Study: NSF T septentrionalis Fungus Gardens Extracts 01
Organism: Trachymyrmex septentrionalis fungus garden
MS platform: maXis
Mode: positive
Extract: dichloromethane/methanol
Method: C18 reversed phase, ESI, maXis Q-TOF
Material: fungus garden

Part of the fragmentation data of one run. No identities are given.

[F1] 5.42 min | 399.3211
strong (>30%): 175.1198 342.2642
medium (5-30%): 176.1240 195.1080 198.1017 212.0894 225.0955 226.0975 231.0407 240.1381 251.2172 279.1847 282.2094 295.1416 297.2708 300.2111 318.2859 324.2434 326.1621 338.2392 338.2808 340.2048 342.7367 344.2182 381.3213 382.3182 397.2146 397.3369

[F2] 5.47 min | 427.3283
strong (>30%): 427.3275
medium (5-30%): 175.1196 187.1091 217.1310 280.2650 281.2663 349.2848 350.2694 351.2727 352.2845 368.2790 392.2918 393.2919 394.3018 409.3125 410.3081
weak (<5%): 184.0714 186.1241 200.1019 217.1964 235.2065 306.2769 346.2885 363.3011 367.2984 391.3000 408.3219 411.3201

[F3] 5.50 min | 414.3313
strong (>30%): 186.1248 187.1085 268.2647 351.3000 397.3051
medium (5-30%): 169.1024 170.0834 175.1197 188.1123 239.2023 266.2445 269.2658 292.2634 295.2772 334.2902 335.2703 335.3050 338.2769 352.3070 354.2692 378.3070 379.2976 380.2893 395.2966 396.3189 398.3076 399.3078 412.2524

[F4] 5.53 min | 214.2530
strong (>30%): 214.2521
weak (<5%): 169.0627

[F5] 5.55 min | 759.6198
strong (>30%): 357.3100 403.3163
medium (5-30%): 358.3148 369.3087 385.3054 386.3048 397.3166 398.3165 404.3197
weak (<5%): 359.3214 399.3250

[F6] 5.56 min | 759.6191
strong (>30%): 357.3123 397.3164 398.3206 403.3120
medium (5-30%): 258.1649 339.2924 358.3125 369.3059 385.3015 399.3197 400.3239 404.3180
weak (<5%): 196.1725 204.1092 432.2820 459.7061 500.7020 756.5003

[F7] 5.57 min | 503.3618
strong (>30%): 485.3501 503.3609
medium (5-30%): 175.1177 263.2386 378.3012 379.3049 385.3161 420.3211 421.3211 437.3482 438.3501 468.3289 486.3530
weak (<5%): 264.2358 311.2417 377.3131 439.3643 487.3478

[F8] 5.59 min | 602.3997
strong (>30%): 240.1595 266.1750 284.1862 301.2126
medium (5-30%): 228.1592 238.1782 241.1651 254.1729 255.1802 256.1894 258.1700 267.1773 268.1904 283.2034 285.1864 302.2138 303.2011 319.2193 327.2292 345.2117 385.3139 386.3148 397.3242 406.2521 602.3994
weak (<5%): 220.1718 388.2379 397.2856

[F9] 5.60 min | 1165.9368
strong (>30%): 385.3167 397.3166
medium (5-30%): 386.3192 398.3207
weak (<5%): 383.3023 387.3227

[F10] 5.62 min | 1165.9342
strong (>30%): 385.3160 397.3154
medium (5-30%): 386.3198 387.3200 398.3187
weak (<5%): 383.3036 407.2896

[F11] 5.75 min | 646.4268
strong (>30%): 240.1595 258.1676
medium (5-30%): 173.1281 197.1742 202.1068 212.1597 217.0806 222.1456 241.1646 259.1701 325.2478 326.2614 344.2591 371.2548 383.3231 389.2668 411.3362 423.3615 497.3275 600.4240 601.4255
weak (<5%): 211.1417 219.1448 242.1749 315.1956 343.2667 390.2740 479.3095

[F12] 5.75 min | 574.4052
strong (>30%): 254.1753 272.1830 282.2063 299.2346
medium (5-30%): 210.1517 211.1767 212.1645 212.1902 239.2131 240.1597 241.1639 253.1882 255.1788 256.1895 268.1896 271.1983 273.1914 281.2198 283.2096 284.2128 285.2192 289.2100 297.1905 300.2428 317.2426 358.2249 531.3716 556.4197

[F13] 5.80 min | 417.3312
strong (>30%): 355.2950 364.2793 400.3027 414.3424 415.3435
medium (5-30%): 175.1490 177.1235 204.1734 221.2168 239.2318 249.2140 263.2635 266.2451 302.2731 308.2873 309.2926 318.2797 328.1042 336.2893 352.2886 353.2977 354.2986 356.2954 363.3087 382.2883 396.3091 397.3077 412.3342

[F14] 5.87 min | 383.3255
strong (>30%): 219.2086 268.2607 326.2692 366.2998
medium (5-30%): 177.1662 184.0465 215.1369 228.2314 228.2659 237.2164 237.2465 254.2510 256.2682 282.2800 296.3270 299.2199 311.2686 317.2868 320.3072 324.2497 347.3087 348.3073 349.3168 365.2162 366.3369 367.3002 367.3353 368.2974

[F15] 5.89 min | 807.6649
strong (>30%): 411.3308 425.3467
medium (5-30%): 397.3405 399.3302 412.3342 426.3495

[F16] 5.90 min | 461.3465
strong (>30%): 461.3467
medium (5-30%): 175.1194 287.2338 402.3016
weak (<5%): 175.1655 176.1193 189.1659 203.1800 224.1354 226.1486 238.1367 248.1831 269.2183 285.1885 312.2345 357.3235 358.3062 374.2427 374.2706 397.3079 400.2859 401.3138 403.2992 418.3782 427.2988 442.3096 445.2401 459.3203

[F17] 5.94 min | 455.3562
strong (>30%): 396.3094 455.3554
medium (5-30%): 175.1195 353.2444 392.3257 397.3124 437.3401
weak (<5%): 184.0691 185.1062 265.2026 335.3186 350.3096 351.3049 352.2805 352.3262 354.2548 378.2908 379.3056 382.3298 391.3274 394.2979 394.3307 395.3246 408.3232 420.3162 423.3257 436.3534 438.3328

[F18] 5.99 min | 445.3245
strong (>30%): 212.1655 230.1689 240.1597 258.1666 387.2946 420.2868 425.3458 430.2957
medium (5-30%): 175.1224 180.0804 180.1341 192.1356 241.1383 241.1642 259.1653 299.1959 354.2939 377.2748 384.7515 385.3312 388.2944 413.3456 419.2989 421.2875 426.3617 429.3278 437.3053 443.3539

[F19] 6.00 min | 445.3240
strong (>30%): 258.1755 387.2967 402.2732 408.3294 420.2918 425.3499
medium (5-30%): 163.0495 172.1090 175.1135 188.1617 197.0996 212.1665 213.1626 239.1749 240.1597 258.2346 354.3013 366.3013 377.2824 395.2925 396.3094 403.2773 422.2862 426.3477 429.3093 430.2987 431.3035 438.3052

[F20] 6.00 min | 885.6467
strong (>30%): 385.3397
medium (5-30%): 386.3431 425.3456 426.3490
weak (<5%): 387.3451

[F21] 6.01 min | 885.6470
strong (>30%): 385.3403
medium (5-30%): 386.3448 425.3457 426.3496

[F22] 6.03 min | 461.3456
strong (>30%): 402.2974 461.3448
medium (5-30%): 175.1170 401.3104 403.2991 444.3215 445.3230
weak (<5%): 269.2301 287.2379 304.2655 357.3245 358.3035 383.3116 398.3136 400.3327 404.3014 417.3610

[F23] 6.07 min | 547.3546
strong (>30%): 212.1613 230.1743 240.1566 254.1736 258.1673 272.1837
medium (5-30%): 226.1794 241.1599 244.1886 255.1776 259.1733 273.1860 276.1813 290.1924 291.1953 511.3335
weak (<5%): 245.1886

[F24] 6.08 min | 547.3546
strong (>30%): 212.1643 230.1747 240.1584 254.1730 258.1690 272.1838
medium (5-30%): 194.1538 226.1799 231.1781 241.1598 244.1892 255.1772 259.1720 273.1889 276.1810 290.1959

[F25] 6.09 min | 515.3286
strong (>30%): 240.1576
medium (5-30%): 194.1521 212.1630 241.1603 258.1691 259.1706 276.1798 410.2910
weak (<5%): 222.1464 497.3194

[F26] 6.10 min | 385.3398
strong (>30%): 385.3389
medium (5-30%): 175.1207 209.0730 228.2330 238.2482 239.2267 241.2052 254.1453 256.2585 257.2627 266.1069 269.2324 271.1671 280.2588 283.2751 292.1391 296.3205 314.1971 321.3274 325.1518 325.2865 326.2650 368.3192 382.1526 383.3078
weak (<5%): 241.9695 322.3114 349.3166

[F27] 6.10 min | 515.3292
strong (>30%): 240.1586 258.1682
medium (5-30%): 194.1522 212.1647 241.1624
weak (<5%): 230.1784 282.2401 410.2831

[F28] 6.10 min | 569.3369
strong (>30%): 294.1656 298.1606 569.3343
medium (5-30%): 295.1707 299.1649 551.3251 552.3342
weak (<5%): 280.1491 312.1747

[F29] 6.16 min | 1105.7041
strong (>30%): 258.1681 272.1830 276.1790 284.1834 290.1946 529.3453 547.3545
medium (5-30%): 230.1736 240.1589 254.1736 256.1899 259.1719 273.1877 285.1859 291.1978 302.1943 377.2254 515.3304 530.3469 541.3444 542.3514 548.3578 559.3552 560.3604
weak (<5%): 363.2108 413.3447 549.3618

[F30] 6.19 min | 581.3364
strong (>30%): 324.1771 581.3377
medium (5-30%): 280.1495 294.1647 298.1577 306.1664 310.1606 325.1790 383.1452 494.3033 563.3294 567.2992
weak (<5%): 281.1508 284.1163 284.1834 288.1565 295.1664 297.2075 310.1291 371.1209 383.3269 401.1614 425.3378 495.3073 537.2805 564.3307

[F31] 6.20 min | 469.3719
strong (>30%): 366.2974 408.3186 437.3438
medium (5-30%): 184.2056 187.1165 201.1276 211.1795 219.1362 233.2244 256.2159 268.2625 299.2568 320.2916 322.3042 362.3121 363.3434 365.3125 367.2606 367.3004 368.2746 392.3076 409.3197 424.3563 438.3614 450.3536 451.3503 454.2995 469.3757

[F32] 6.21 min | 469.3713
strong (>30%): 366.2958 408.3185
medium (5-30%): 187.1034 219.1319 226.1605 268.2616 299.2618 320.2937 322.3115 323.3104 349.3217 362.3018 363.3192 365.3164 367.2583 367.3022 368.2707 369.2656 396.3203 409.3221 410.3239 434.3400 437.3424 438.3495 450.3622 451.3491 452.3632 469.3715

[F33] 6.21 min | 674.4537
strong (>30%): 240.1567 258.1688 268.1900 282.2042 286.2016 399.2829
medium (5-30%): 219.1318 228.1565 230.1769 238.1714 241.1598 254.1736 256.1903 325.2498 343.2569 353.2790 354.2755 371.2470 389.2666 417.2993 456.3314 476.2901 504.3290 525.3660 544.3715 628.4433 671.3790 674.4607

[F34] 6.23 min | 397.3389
strong (>30%): 380.3108
medium (5-30%): 175.1248 188.0679 196.1716 200.2021 206.1961 237.1310 247.2406 249.1878 282.2841 288.1751 293.2589 295.2777 296.3007 304.2890 334.3373 338.2656 339.2626 340.2828 355.3321 356.2010 361.3107 378.2965 378.3340 379.3077 381.3265 382.3398 395.0999

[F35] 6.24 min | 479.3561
strong (>30%): 229.1287 479.3564
medium (5-30%): 184.1066 211.1170 212.1019 230.1297 366.2976

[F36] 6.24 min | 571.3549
strong (>30%): 294.1666 298.1600 569.3373
medium (5-30%): 224.1631 238.1788 252.1574 266.1730 267.1743 270.1663 284.1815 295.1708 299.1649 439.3665 551.3221 552.3273 569.4353
weak (<5%): 187.1109 234.1464 280.1516 288.1800 295.0952 423.2119

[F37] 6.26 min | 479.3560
strong (>30%): 229.1283 479.3555
medium (5-30%): 212.1053 230.1284 366.2953 461.3451

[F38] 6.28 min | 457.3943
strong (>30%): 354.2992 380.3141 396.3199 398.3238 457.3978
medium (5-30%): 282.2784 353.3139 355.3022 381.3185 397.3253 399.3291 425.3435
weak (<5%): 256.2595 336.3239 400.3310

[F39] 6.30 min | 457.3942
strong (>30%): 354.2992 380.3141 396.3188 398.3233 457.3970
medium (5-30%): 353.3134 355.3017 381.3188 397.3247 399.3274 425.3459
weak (<5%): 334.3095

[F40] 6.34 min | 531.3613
strong (>30%): 196.0956 214.1070 232.1164 240.1571
medium (5-30%): 166.0863 194.1533 197.0957 212.1642 233.1201 241.1627 258.1694 351.1580 461.2650 493.2563 511.2654 523.2695
weak (<5%): 284.1173 383.1477 494.2533

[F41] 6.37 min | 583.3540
strong (>30%): 326.1914 583.3514
medium (5-30%): 280.1511 298.1603 308.1798 496.3202 565.3414 566.3483
weak (<5%): 238.1777 241.0460 242.0531 266.1755 284.1095 286.1996 294.1647 299.1659 309.1884 312.1767 326.2426 327.1951 383.1450 397.1955 427.2035 497.3259 539.2891 540.2930 547.3379 569.3056

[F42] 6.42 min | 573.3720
strong (>30%): 238.1797 254.1732 266.1734 272.1858 284.1852
medium (5-30%): 179.1431 220.1718 224.1641 226.1794 239.1814 242.1729 244.1880 255.1744 256.1908 267.1792 268.1874 270.1675 273.1892 285.1882 286.1992 290.1944 291.1978 302.1926 377.2243 555.3643
weak (<5%): 208.1703 257.1936 298.2061

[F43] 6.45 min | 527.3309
strong (>30%): 224.1639 240.1584 252.1582 266.1740 270.1690
medium (5-30%): 194.1518 196.1056 198.1491 204.1427 206.1496 212.1642 222.1474 226.1431 238.1770 241.1619 242.1747 244.1523 253.1649 258.1717 259.1740 267.1785 271.1708 272.1911 284.1798 409.3452 411.3258 412.3338 525.4092

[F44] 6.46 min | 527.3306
strong (>30%): 193.1321 224.1637 226.1442 240.1605 252.1582 253.1613 258.1692 266.1770 270.1700 411.3290
medium (5-30%): 194.1629 195.1548 198.1442 212.1626 226.1737 238.1794 241.1606 244.1512 284.1834 317.2043 363.3401 394.3022 409.3438 410.3393 412.3352 422.2863 524.4006 527.3324

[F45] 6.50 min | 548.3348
strong (>30%): 256.2619
medium (5-30%): 179.0366 217.0262 234.0544 240.2411 257.2663 280.2632 298.2743 308.2590
weak (<5%): 239.2319 388.2852

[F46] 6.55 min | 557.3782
strong (>30%): 196.0963 214.1074 232.1178
medium (5-30%): 166.0859 197.0993 215.1098 233.1207

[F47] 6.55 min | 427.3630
strong (>30%): 368.3147 427.3613
medium (5-30%): 175.1185 366.2991 367.3089 369.3174 410.3349 425.3474
weak (<5%): 176.1193 270.2768 322.3097 324.3287 325.3329 349.3245 365.3146 366.3409 408.3151 409.3373 411.3359

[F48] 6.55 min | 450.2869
strong (>30%): 326.2675
medium (5-30%): 239.2374 252.2696 280.2620 308.2549 327.2700

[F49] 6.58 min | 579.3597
strong (>30%): 254.0986 348.2500
medium (5-30%): 349.2530 579.3594
weak (<5%): 364.2162 382.2248

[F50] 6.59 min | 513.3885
strong (>30%): 193.1337 240.1596 351.3357 397.3409 411.3556 412.3625
medium (5-30%): 176.1083 184.1687 194.1362 211.1459 212.1640 216.1593 241.1615 257.1479 258.1706 261.1780 282.2791 352.3400 353.3137 354.3179 371.3230 372.3283 380.3125 409.3426 413.3592 451.3889 463.3650 511.4070

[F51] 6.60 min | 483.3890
strong (>30%): 380.3147 422.3358
medium (5-30%): 180.1115 186.1255 187.1083 219.1361 265.2525 336.3232 337.3351 339.2797 376.3287 379.3322 381.3168 396.3201 419.3633 423.3370 447.3530 451.3657 452.3652 464.3777 465.3638 466.3708 481.3804
weak (<5%): 341.2834 409.3351
